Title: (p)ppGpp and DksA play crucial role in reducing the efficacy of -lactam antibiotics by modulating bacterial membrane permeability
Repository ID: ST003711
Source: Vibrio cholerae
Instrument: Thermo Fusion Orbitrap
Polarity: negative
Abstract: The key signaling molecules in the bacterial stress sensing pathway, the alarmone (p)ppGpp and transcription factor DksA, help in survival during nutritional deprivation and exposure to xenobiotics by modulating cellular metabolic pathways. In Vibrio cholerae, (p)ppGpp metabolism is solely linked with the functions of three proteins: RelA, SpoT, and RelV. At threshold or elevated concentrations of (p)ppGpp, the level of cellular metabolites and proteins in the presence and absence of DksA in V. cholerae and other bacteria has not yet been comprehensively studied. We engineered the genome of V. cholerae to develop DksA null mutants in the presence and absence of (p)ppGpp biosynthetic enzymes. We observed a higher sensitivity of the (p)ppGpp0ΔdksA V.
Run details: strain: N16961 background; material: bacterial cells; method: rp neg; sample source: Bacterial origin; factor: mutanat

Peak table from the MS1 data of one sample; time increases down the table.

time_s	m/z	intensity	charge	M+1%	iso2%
783	143.1076	4.2e3	-	-	-
783	244.9855	4.1e3	-	-	-
783	507.8759	2.8e3	-	-	-
785	364.8963	2.9e3	-	-	-
785	283.2646	2.8e3	-	-	-
787	114.9896	8.6e3	-	-	-
787	204.9934	4.9e3	-	-	-
787	306.9243	3.8e3	-	-	-
787	232.9445	3.6e3	-	-	-
787	145.9496	3.4e3	-	-	-
789	91.0139	1.8e4	-	-	-
789	596.1654	1.1e4	-	-	-
789	164.8360	1.1e4	-	-	-
789	171.8316	4.6e3	-	-	-
789	146.9320	3.3e3	-	-	-
789	152.9253	3.2e3	-	-	-
789	615.8446	2.9e3	-	-	-
789	124.0402	2.9e3	-	-	-
791	90.7731	5.4e3	-	-	-
791	170.9460	5.0e3	-	-	-
791	365.8888	3.8e3	-	-	-
791	317.8925	3.6e3	-	-	-
791	112.0038	3.6e3	-	-	-
791	297.9009	3.5e3	-	-	-
791	292.9584	3.2e3	-	-	-
791	113.0002	2.9e3	-	-	-
791	254.9760	2.4e3	-	-	-
792	117.0192	3.3e4	-	-	-
792	307.8959	4.7e3	-	-	-
792	367.9066	3.8e3	-	-	-
792	169.0505	2.7e3	-	-	-
794	101.0242	3.4e4	-	-	-
794	584.1744	3.9e3	-	-	-
794	348.9282	3.4e3	-	-	-
794	314.9529	3.3e3	-	-	-
794	74.0245	2.9e3	-	-	-
794	338.9164	2.8e3	-	-	-
794	387.8760	2.8e3	-	-	-
796	352.9123	3.3e3	-	-	-
796	199.8500	3.2e3	-	-	-
796	442.0527	2.8e3	-	-	-
798	394.8911	3.0e4	-	-	-
798	102.9486	2.5e4	-	-	-
798	170.8708	2.4e4	-	-	-
798	216.8771	2.4e4	-	-	-
798	224.9089	1.8e4	-	-	-
798	191.8550	1.7e4	-	-	-
798	188.9331	1.7e4	-	-	-
798	141.8680	1.7e4	-	-	-
798	136.9096	1.5e4	-	-	-
798	307.8561	1.5e4	-	-	-
798	320.8866	1.5e4	-	-	-
798	343.8937	1.3e4	-	-	-
798	159.8786	1.1e4	-	-	-
798	163.9287	1.1e4	-	-	-
798	123.9463	7.9e3	-	-	-
798	158.8466	6.6e3	-	-	-
798	278.9028	6.5e3	-	-	-
798	396.8913	5.2e3	-	-	-
798	596.6670	4.6e3	-	-	-
798	262.9118	4.0e3	-	-	-
798	286.9189	3.9e3	-	-	-
798	420.8413	3.5e3	-	-	-
798	130.9574	2.6e3	-	-	-
800	186.9339	7.5e3	-	-	-
800	249.9050	3.4e3	-	-	-
800	141.0185	3.2e3	-	-	-
800	241.8826	3.2e3	-	-	-
801	134.0471	2.9e4	-	-	-
801	199.0976	3.8e3	-	-	-
803	90.9930	1.6e4	-	-	-
805	409.0064	5.1e3	-	-	-
805	430.9286	3.1e3	-	-	-
805	164.0352	2.2e3	-	-	-
807	468.8971	3.4e3	-	-	-
809	313.8807	3.2e3	-	-	-
809	418.8891	2.7e3	-	-	-
810	229.9373	3.9e3	-	-	-
810	185.1183	3.8e3	-	-	-
810	440.9118	3.8e3	-	-	-
810	85.0293	3.3e3	-	-	-
810	191.0197	2.7e3	-	-	-
812	482.8997	3.3e3	-	-	-
812	393.8940	3.1e3	-	-	-
812	131.9799	2.8e3	-	-	-
814	91.0140	1.5e4	-	-	-
814	385.8802	3.1e3	-	-	-
814	437.8486	2.3e3	-	-	-
816	213.8732	3.8e3	-	-	-
816	317.8926	3.3e3	-	-	-
816	283.2644	3.1e3	-	-	-
816	127.0018	2.7e3	-	-	-
816	190.9777	2.3e3	-	-	-
817	204.9934	3.5e3	-	-	-
817	435.8575	3.3e3	-	-	-
817	212.9292	3.2e3	-	-	-
819	208.9414	3.4e3	-	-	-
819	281.8541	2.9e3	-	-	-
821	387.8759	3.7e3	-	-	-
821	112.0232	2.9e3	-	-	-
823	200.9653	4.5e3	-	-	-
823	367.9066	4.4e3	-	-	-
823	240.9530	3.2e3	-	-	-
824	130.9922	4.2e3	-	-	-
824	136.0403	2.9e3	-	-	-
826	237.9078	3.5e3	-	-	-
826	354.9455	3.0e3	-	-	-
828	158.0458	3.3e3	-	-	-
